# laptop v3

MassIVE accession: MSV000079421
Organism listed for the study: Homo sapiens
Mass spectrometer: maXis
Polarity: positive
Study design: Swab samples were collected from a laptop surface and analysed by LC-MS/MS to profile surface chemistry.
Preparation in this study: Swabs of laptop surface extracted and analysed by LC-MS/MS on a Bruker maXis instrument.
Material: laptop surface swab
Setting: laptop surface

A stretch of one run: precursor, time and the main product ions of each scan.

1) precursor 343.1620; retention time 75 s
top:
183.0994
mid:
157.0893; 163.0750; 211.0760; 105.0313; 225.1042; 205.1516; 56.0471; 325.1791; 165.0905; 210.0882; 243.0225; 166.9994; 204.0281; 169.0537; 181.0842; 215.0588; 171.0867; 54.0364; 201.0285; 182.0026; 58.0719; 137.0530; 153.0716; 155.0436; 165.1160; 197.1342; 107.9250

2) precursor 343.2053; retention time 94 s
top:
183.0995
high:
184.1025
mid:
199.0655; 196.9837; 115.0310; 182.8138; 183.0101; 100.9557; 289.1627; 56.9620; 137.9298; 241.0459; 274.0545; 211.0984; 105.0351; 135.1069; 194.0586; 181.0804; 223.0967; 183.1440; 217.1564; 163.0834; 151.0806; 282.0887; 137.0624; 184.0095; 191.1142; 199.0206

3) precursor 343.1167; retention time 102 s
top:
183.0987
high:
163.0750; 181.0827
mid:
105.0362; 225.1165; 185.0975; 223.1033; 164.0780; 223.0211; 179.0694; 235.0911; 255.0247; 79.9304; 257.0738; 123.0465; 125.9641; 165.0871; 187.1112; 281.1414; 205.1320; 307.0100; 177.0871; 184.1053; 91.0479; 155.0712; 227.1019; 341.2644; 94.8764

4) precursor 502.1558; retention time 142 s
top:
257.1346; 283.1546; 239.0592; 299.1436; 242.0806; 225.1135; 499.2001; 267.1143; 291.0784; 200.0463; 301.1468; 303.2000; 236.0496; 234.0832; 238.2636; 239.0838; 324.7248; 165.0577; 162.0316; 215.0696; 258.1304; 336.1211; 271.0967; 183.0921; 203.0613; 206.0788; 362.1966; 374.2462

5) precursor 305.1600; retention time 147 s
top:
137.0588; 305.1585
high:
138.0607; 225.1043; 81.9230
mid:
303.1370; 157.0884; 178.0435; 179.1010; 79.0350; 188.0532; 230.1866; 245.2068; 100.0009; 211.0550; 213.0943; 241.0839; 184.1012; 197.0478; 198.1491; 121.0779; 168.0985; 181.0653; 190.7762; 193.0654; 273.1155; 175.0710; 222.1189

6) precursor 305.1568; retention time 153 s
top:
137.0600; 122.0373
high:
153.0682; 305.1585; 94.0437; 152.0592; 211.0712; 169.0695; 181.0668
mid:
129.0718; 198.0643; 138.0605; 149.9828; 121.8757; 185.0577; 142.0731; 151.0709; 210.0637; 250.1200; 154.0710; 123.0390; 127.0062; 197.0676; 121.0605; 149.0322; 156.0682; 199.0909; 64.9694

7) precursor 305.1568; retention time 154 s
top:
137.0591; 122.0368
high:
94.0425; 305.1571; 181.0612; 138.0606; 210.0722
mid:
197.0619; 213.0902; 152.0632; 182.0675; 123.0406; 170.0697; 171.0950; 131.0517; 161.0030; 226.9493; 245.0858; 147.0460; 208.0273; 75.8920; 157.0187; 67.0096; 115.8366; 179.1706; 196.0892; 124.0434; 176.0805

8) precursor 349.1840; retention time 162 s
top:
349.1830; 154.0611
high:
125.0597; 153.0539; 185.0812; 139.0374; 110.0361
mid:
170.0593; 95.0116; 155.0310; 167.0668; 127.0458; 155.0701; 199.0689; 263.0127; 97.0642; 167.0436; 213.9979; 169.0594; 165.0195; 169.9759; 179.0432; 221.0835; 140.0659; 183.1182; 107.0101; 147.0461; 152.0502

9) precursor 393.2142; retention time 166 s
top:
180.0689; 237.0805; 209.0801; 105.0681; 210.0803; 206.0904; 236.0925; 235.1006; 266.0852; 151.0835; 272.0968; 169.0595; 179.0616; 209.1332; 146.0760; 161.0006; 178.0744; 149.0446; 219.0217; 241.0990; 137.0582; 151.0460; 177.1033; 207.1050; 107.0533; 140.0400; 190.0743; 253.0790

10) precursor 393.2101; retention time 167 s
top:
393.2134
high:
151.0423; 161.0638
mid:
391.1931; 209.0741; 137.0675; 147.0462; 219.0835; 223.0690; 299.8096; 209.0913; 167.0745; 207.1001; 199.0633; 106.0700; 153.0894; 175.0400; 347.1768; 123.0114; 280.7619; 121.0214; 249.0869; 262.1138; 123.0467; 150.0465; 302.6742; 161.0991; 205.0783

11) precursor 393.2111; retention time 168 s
top:
393.2113
mid:
151.0375; 152.0478; 166.0631; 347.1679; 103.0545; 119.0799; 166.0220; 200.0743; 121.0431; 150.1061; 251.1170; 125.0219; 141.0157; 165.0474; 182.0916; 365.1086; 193.0768; 207.0991; 125.0997; 129.1058; 233.9249; 285.0458; 217.1215; 249.0772; 111.0407; 138.0912; 209.1301

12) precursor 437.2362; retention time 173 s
top:
437.2353
mid:
147.0436; 181.0513; 123.0458; 267.1712; 191.0833; 354.2218; 181.0921; 66.9282; 296.1571; 205.1493; 179.0761; 191.1064; 148.0774; 182.0433; 193.1073; 212.9548; 217.2007; 355.2630; 161.8646; 197.0482; 232.1613; 246.0425; 267.1208; 265.1323; 155.0675; 200.0828; 260.8627

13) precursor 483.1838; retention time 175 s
top:
483.1862
high:
137.0580; 481.2633
mid:
125.0643; 205.0617; 210.0602; 173.0593; 153.0574; 283.1531; 139.0417; 239.1289; 297.1162; 153.0746; 137.0791; 267.1573; 269.1789; 281.1312; 335.0894; 423.1928; 179.0510; 267.0933; 206.1190; 149.0590; 265.0770; 297.1679; 135.0472; 251.1562; 255.0949

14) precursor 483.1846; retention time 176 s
top:
483.1810; 481.2605
high:
283.1446; 151.0808
mid:
251.0771; 122.0353; 267.1608; 119.0474; 179.0729; 239.1241; 195.0830; 107.0498; 147.0467; 315.0795; 104.0156; 177.0634; 201.0036; 209.0582; 226.1441; 273.0551; 51.0161; 134.0023; 203.0952; 387.1342; 191.0760; 201.0261; 339.1478; 281.1438

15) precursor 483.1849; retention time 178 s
top:
481.2588; 483.1846; 137.0586
high:
122.0328
mid:
194.0712; 147.0430; 297.1147; 239.0762; 265.0798; 285.1080; 138.0631; 221.0676; 249.1085; 120.0606; 136.0472; 206.0732; 165.0743; 211.0377; 205.0591; 225.0922; 267.0961; 167.0691; 282.0948; 215.1366; 224.0812; 184.0735; 140.9803; 298.1032

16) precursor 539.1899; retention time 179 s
top:
297.1674; 539.1907; 151.0397
high:
267.1609; 295.1118; 295.1553; 181.0458; 337.1085; 179.0731; 309.1681; 523.2759; 269.1818; 182.0522; 281.1354; 174.0992; 299.1121; 407.2005; 137.0719; 219.0959; 119.9495; 175.0394; 284.1476; 298.1733; 307.1146; 339.1462; 352.1775; 451.1699; 267.2116

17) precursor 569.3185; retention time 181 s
top:
569.3146; 181.0500
high:
267.1592; 219.1047; 323.1502; 325.1641; 137.0580; 321.1134; 199.0615; 320.1258; 322.1309; 155.0713; 166.0914; 369.2346; 324.1482; 179.0706; 299.0764; 205.0485; 379.2211
mid:
168.0499; 365.1370; 381.1907; 103.0606; 220.0585; 174.0599; 202.0509; 68.9458; 220.1059

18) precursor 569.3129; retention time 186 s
top:
569.3148
mid:
267.1616; 323.1460; 181.0507; 297.1674
low:
206.0529; 209.0876; 219.0979; 205.0489; 151.0422; 323.1786; 325.2013; 327.2131; 324.1718; 311.1309; 283.1502; 325.1661; 161.0685; 339.1826; 229.1381; 305.1522; 157.0709; 345.1339; 233.1104; 339.2375; 195.0684; 463.0949; 235.1306

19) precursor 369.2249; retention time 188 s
top:
369.2231
high:
367.2101; 367.1667; 351.2071; 367.1815
mid:
349.1207; 165.1241; 197.1292; 99.0469; 143.0967; 207.0963; 135.0864; 192.0201; 288.9401; 270.1779; 139.0479; 175.0425; 235.0699; 105.0688; 169.1085; 366.4056; 173.0984; 339.1830; 251.0867; 139.0158; 172.0979; 281.3350; 349.1779

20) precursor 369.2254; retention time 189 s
top:
369.2206; 218.1281; 148.0501; 236.1378
high:
367.2120; 149.0558; 120.0563; 351.2232; 121.0633
mid:
136.0567; 162.0677; 164.0731; 351.1895; 122.0823; 299.1590; 114.0565; 293.1682; 175.1177; 237.1293; 118.9303; 119.0887; 138.0988; 171.0586; 238.1424; 326.6770; 74.8768; 139.1190; 151.0521

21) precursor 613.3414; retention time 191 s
top:
613.3392
high:
353.1894; 181.0473; 369.2291
mid:
267.1592; 351.1828; 351.2183; 355.2037; 367.1656; 137.0556; 167.0748; 368.2119; 354.1943; 309.1704; 281.1336; 441.1609; 271.1653; 277.1083; 316.1536; 370.2275; 162.0264; 325.0650; 147.0387; 97.0601; 299.0934; 339.1791; 186.0708; 268.1629

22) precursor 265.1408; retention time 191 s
top:
115.0547; 249.1431; 141.0711; 129.0672; 116.0620; 91.0536; 265.1444; 203.0734; 117.0719; 105.0672; 249.1109; 143.0487; 161.0619
high:
160.0481; 184.0906; 159.0789; 157.0635; 108.0450; 231.1019; 261.2095; 131.0527; 156.0608; 99.0823; 121.0496; 139.0386; 142.0756; 181.9976; 204.0790

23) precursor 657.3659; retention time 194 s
top:
657.3669
high:
181.0493
mid:
123.0427; 287.1376; 370.2366; 167.0716; 283.1185; 182.0526; 295.0881; 495.1691; 157.0335; 325.1895; 518.7219; 653.7987; 169.0591
low:
119.0148; 499.1854; 162.1023; 267.1536; 375.1927; 137.0545; 352.1213; 412.2314; 413.2187; 134.0574; 152.0452; 274.1206; 166.0989

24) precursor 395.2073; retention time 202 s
top:
395.2027
high:
167.0745
mid:
141.0564; 109.0651; 223.0867; 171.1133; 150.0708; 173.0593; 393.1915; 223.1342; 235.1304; 159.0411; 185.1259; 169.0568; 185.0607; 331.0910; 256.1122; 218.1220; 272.1361; 162.0820; 235.0822; 375.1779; 124.0523; 175.0320; 179.0696; 276.7976; 121.1110; 163.1092

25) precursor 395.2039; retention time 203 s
top:
395.2052
high:
393.1877
mid:
185.1158; 135.0826; 279.1362; 235.1249; 120.0810; 379.2012; 235.0966; 185.1365; 145.0987; 149.0663; 151.1103; 209.0813; 289.1769; 108.0493; 222.1136; 289.1465; 323.1553; 163.1117; 167.0784; 233.1077; 263.1255; 63.8825; 151.0052; 186.1308; 213.1203; 233.0682

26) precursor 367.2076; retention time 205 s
top:
367.2100
high:
365.1921; 120.0803; 347.1394; 350.1940; 309.1636; 349.2051; 201.0629; 185.1106; 61.9160; 190.1345; 197.0929; 50.9678
mid:
119.0848; 254.1428; 121.0657; 152.0454; 153.0942; 164.0807; 149.1367; 123.0804; 177.0934; 265.1549; 155.1055; 189.1205; 147.0774; 177.0608; 224.1035

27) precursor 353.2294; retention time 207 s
top:
353.2292; 351.1769
high:
185.1154; 171.1129
mid:
150.0948; 335.2223; 315.7289; 223.1264; 295.0831; 333.2046; 143.0838; 165.0822; 150.8705; 197.0479; 173.1348; 105.0679; 189.0253; 189.1620; 209.0708; 279.0645; 183.0990; 190.0766; 95.0430; 141.0675; 333.1846; 92.9762; 119.0885; 211.0872

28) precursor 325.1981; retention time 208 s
top:
325.1993
mid:
323.1778; 110.9894; 224.1091; 81.0041; 98.9617; 165.0421; 171.1208; 201.1217; 147.0892; 211.0724; 131.0492; 241.0985; 194.1418; 93.0663; 163.1145; 167.0792; 211.1013; 91.0288; 115.0526; 141.0723; 174.9948; 195.0655; 323.2142; 111.0062; 145.0656; 166.0860; 238.0821

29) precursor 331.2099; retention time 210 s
top:
331.2069
high:
165.0678; 154.0790; 181.0673; 153.0660; 182.0773; 168.0567; 211.0753; 210.0643; 207.0839; 329.1926; 218.0768; 101.0240; 152.0600; 169.0855; 183.0795; 255.0730; 183.0467; 229.1057; 254.1243; 131.0587; 156.0643; 72.0462; 167.0629; 111.0673; 120.0914; 212.0450; 243.0577

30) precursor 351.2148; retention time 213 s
top:
351.2166
high:
349.1926; 333.2021; 349.1613; 334.2165
mid:
167.1194; 155.0960; 183.1422; 184.1257; 304.2394; 75.8954; 294.1891; 167.1466; 185.0145; 228.0769; 345.8659; 164.0322; 167.0383; 160.9918; 167.0691; 179.0055; 333.2371; 279.1610; 113.0542; 293.1692; 197.0956; 218.9978; 95.0470

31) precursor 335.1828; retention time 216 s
top:
335.1822
high:
122.0338; 240.1299
mid:
206.2126; 234.0736; 113.0350; 155.0660; 165.0695; 222.9941; 249.1490; 168.0805; 177.0870; 184.0338; 167.0717; 221.0840; 105.0650; 107.0818; 137.0601; 141.0580; 201.0597; 203.0892; 222.9614; 142.0707; 179.0718; 290.2153; 119.0795; 131.0765; 199.0599

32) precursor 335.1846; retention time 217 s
top:
335.1833
high:
221.0761; 208.0959; 137.0599; 227.1138; 145.0995; 150.0973; 134.0413; 149.0589; 122.0492; 133.0968; 225.0778; 301.1636
mid:
155.0513; 183.0684; 214.0760; 115.0567; 163.0911; 167.0767; 188.2007; 149.0932; 166.0809; 240.0530; 264.0774; 183.1663; 201.1698; 260.1242; 274.0876

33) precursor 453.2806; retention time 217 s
top:
453.2792
high:
451.2602
mid:
161.0609; 435.2773; 295.1460; 189.0574; 433.2112; 151.0381; 426.3640; 395.2513; 135.0493; 377.2044; 129.0717; 331.1302; 356.2790; 361.1448; 404.3362; 83.0373; 209.0752; 243.0899; 293.1740; 282.1007; 375.2119; 407.2282; 171.0766; 333.1758; 253.0658; 332.1876

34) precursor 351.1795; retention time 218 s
top:
235.0943; 351.1762
high:
349.1928; 119.0824; 293.1858; 277.1100; 115.0591; 236.0987; 208.1166; 158.1150; 215.0320; 149.0957; 289.1536; 189.0970; 107.0966; 177.0529; 190.0850; 75.0939; 120.0826; 131.0906; 203.0729
mid:
96.0579; 108.0515; 238.0995; 308.1476; 333.1134; 105.0669; 133.0673

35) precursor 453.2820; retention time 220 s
top:
453.2831
high:
451.2657
mid:
436.2861; 245.1162; 434.2537; 433.2106; 249.1394; 335.1489; 435.2830; 421.2339; 151.0353; 325.1594; 433.2632; 441.7182; 358.2198; 451.3307; 205.0664; 183.0944; 219.0928; 309.1611; 319.1953; 91.0558; 123.0756; 147.0456; 149.1016; 165.0915; 409.1745; 158.1075

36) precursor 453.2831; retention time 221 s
top:
453.2812; 451.2642
mid:
119.0818; 249.1563; 335.1459; 155.0493; 181.0790; 423.1931; 160.0560; 253.0982; 273.1575; 435.2660; 202.0569; 277.1541; 109.0644; 190.1302; 226.1266; 167.1028; 146.0665; 135.0450; 221.0837; 178.0919; 262.1437; 267.1017; 136.9512; 149.0568; 295.1455; 381.2030

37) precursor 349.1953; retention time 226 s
top:
349.1965
high:
293.1744; 115.0538; 333.2081; 101.0197; 347.1740; 136.0447; 173.0677; 188.1052; 251.1258
mid:
129.0198; 252.1587; 207.0988; 237.2973; 97.0679; 107.0860; 167.0330; 167.1127; 140.0844; 121.1042; 146.1093; 144.0577; 177.1055; 197.1066; 203.1516; 257.1533; 205.1006; 248.1207

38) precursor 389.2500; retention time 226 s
top:
389.2522
mid:
167.0664; 373.2030; 387.1928; 189.0880; 161.0911; 107.1312; 337.0727; 220.0996; 157.1032; 233.0951; 56.9123; 153.0924; 181.0574; 311.0962; 180.1218; 309.2576; 65.9281; 264.0418; 316.1616; 117.0690; 120.0692; 122.0931; 151.0392; 182.0699; 376.7194; 135.0784; 184.0581

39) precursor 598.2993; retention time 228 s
top:
184.0734
high:
185.0772; 595.3434
mid:
125.0004; 137.0574; 167.0734; 596.3467; 598.2985; 577.3378; 383.1946; 185.1172; 323.1784; 523.2971; 251.1405; 375.2350; 389.1887; 403.2495; 283.1632; 439.2184; 173.0579; 479.2720; 496.3070; 296.1055; 295.1708; 418.2202; 207.1421; 57.9887; 255.1611

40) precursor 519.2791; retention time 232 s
top:
519.2820
high:
517.2685
mid:
293.1765; 263.1290; 501.2847; 278.1459; 155.0220; 503.3037; 147.0349; 335.1882; 307.1082; 192.0231; 503.2607; 167.0739; 251.1185; 464.2693; 204.1511; 175.0348; 266.1435; 279.1650; 295.1523; 99.0392; 153.1239; 185.1069; 251.0710; 115.0634; 223.1582; 268.0742

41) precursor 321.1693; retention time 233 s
top:
321.1680; 306.2141
high:
319.1888; 319.1800; 319.1527; 209.1316; 244.0693; 215.1399; 291.1621; 305.1821; 167.0695; 277.1739; 188.0894; 257.1604; 266.1892; 109.0646; 139.1145; 151.1153; 199.0831; 53.9197; 306.2516; 123.0159; 175.1059; 57.0477; 121.0324; 141.0656; 147.1355; 187.0817

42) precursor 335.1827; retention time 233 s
top:
335.1826
high:
129.0718; 167.0667
mid:
161.1382; 175.1054; 159.1211; 96.9935; 171.0376; 109.0632; 122.0379; 229.1442; 125.0908; 197.0146; 280.1786; 60.0895; 194.1087; 233.9856; 138.0539; 193.9979; 193.1203; 147.0145; 225.0777; 300.2224; 165.0652; 169.0960; 181.0572; 245.0763; 106.0678

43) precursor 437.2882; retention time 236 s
top:
437.2817
high:
435.2342; 435.2656; 167.0753; 109.0645; 105.0703; 191.1112
mid:
208.0677; 363.2064; 123.0430; 377.2366; 121.0607; 107.0883; 257.0689; 378.2547; 250.1425; 421.1133; 420.2853; 91.0708; 291.0959; 335.1778; 424.2202; 165.0962; 135.0473; 171.0926; 221.0896; 225.1140; 155.0938

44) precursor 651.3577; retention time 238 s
top:
651.3608
high:
335.1836; 649.3393
mid:
184.0724; 191.1127; 319.1833; 195.1167; 338.2030; 351.1731; 385.1956; 631.3219; 465.2067; 123.0795; 195.0878; 337.1786; 163.0733; 597.3148; 247.8889; 277.1743; 177.0606; 337.1366; 299.1104; 323.4034; 634.3834; 157.0995; 161.0962; 351.2140; 167.0786

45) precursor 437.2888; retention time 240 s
top:
437.2866
high:
435.2413; 435.2638
mid:
419.2765; 167.1052; 159.1187; 363.2301; 391.2061; 166.1298; 378.2304; 434.4749
low:
145.0701; 246.1266; 307.1837; 169.1033; 185.0687; 267.1277; 377.2235; 98.9638; 146.0638; 107.0635; 251.1595; 272.0802; 137.1092; 319.1588; 417.2632; 137.0627; 73.9266

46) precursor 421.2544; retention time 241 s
top:
421.2573
high:
419.2379
mid:
195.0896; 144.0784; 115.0525; 207.0963; 405.2635; 305.1370; 177.1005; 251.1765; 403.2373; 165.0730; 105.0695; 176.1254; 149.0687; 251.1526; 179.0881; 243.1564; 131.0887; 154.0577; 165.0474; 291.1684; 168.0654; 186.1279; 187.0977; 209.0985; 246.8666; 116.0636

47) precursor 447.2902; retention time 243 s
top:
447.2912
mid:
335.1830; 251.1607; 147.0480; 133.1012; 212.1280; 97.0611; 256.1018; 433.2585; 237.0869; 445.2314; 291.1745; 307.1244; 261.1061; 363.2294; 206.8383; 171.1310; 189.0907; 317.1647; 91.0534; 119.0905; 213.1143; 312.1314; 119.0471; 123.0418; 210.1718; 285.0687; 135.0805

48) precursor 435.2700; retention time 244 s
top:
435.2678
mid:
433.2479; 419.2741; 417.2601; 251.1265; 251.1644; 377.2232; 407.2076; 347.2114; 418.2712; 417.3619; 305.1700; 161.0228; 338.2160; 417.2169; 125.1217; 321.1605; 242.1770; 147.0438; 339.1858; 385.1913; 204.7786; 244.1957; 153.1036; 209.0002; 267.1493; 361.2067; 415.2449

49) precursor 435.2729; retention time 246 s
top:
435.2718
mid:
433.2531; 251.1264; 251.1639; 291.1936; 151.0417; 163.0760; 208.0766; 417.2685; 252.1211; 377.2215; 419.2901; 303.9760; 319.1994; 335.2502; 377.2629; 199.1051; 294.1161; 343.2711; 351.1782; 178.0623
low:
165.0857; 180.8192; 335.1762; 336.1932; 127.0511; 250.1485; 273.0847

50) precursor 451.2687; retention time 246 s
top:
451.2636; 335.1817
high:
449.2512; 377.1852; 393.2209; 251.1265; 267.1516; 433.2566; 167.0683; 336.1877; 109.0685; 291.1608; 394.2226; 107.0881; 350.2084; 290.1935; 161.0597
mid:
252.1337; 237.1047; 111.0461; 279.1844; 123.0476; 181.0488; 353.1746; 337.2015; 208.0682; 415.2288; 197.1291

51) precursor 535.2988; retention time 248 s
top:
533.2669; 153.0893; 145.0953; 177.0581; 519.3333; 533.2759; 163.0811; 297.1742; 309.0971
high:
533.3209; 295.1502; 380.2129; 261.1145; 251.0613; 449.2460; 517.3008; 236.1136; 262.1057; 295.1859; 404.2427; 310.1924; 350.2025; 197.1570; 212.1649; 229.0811; 219.1450; 365.1504; 139.0322
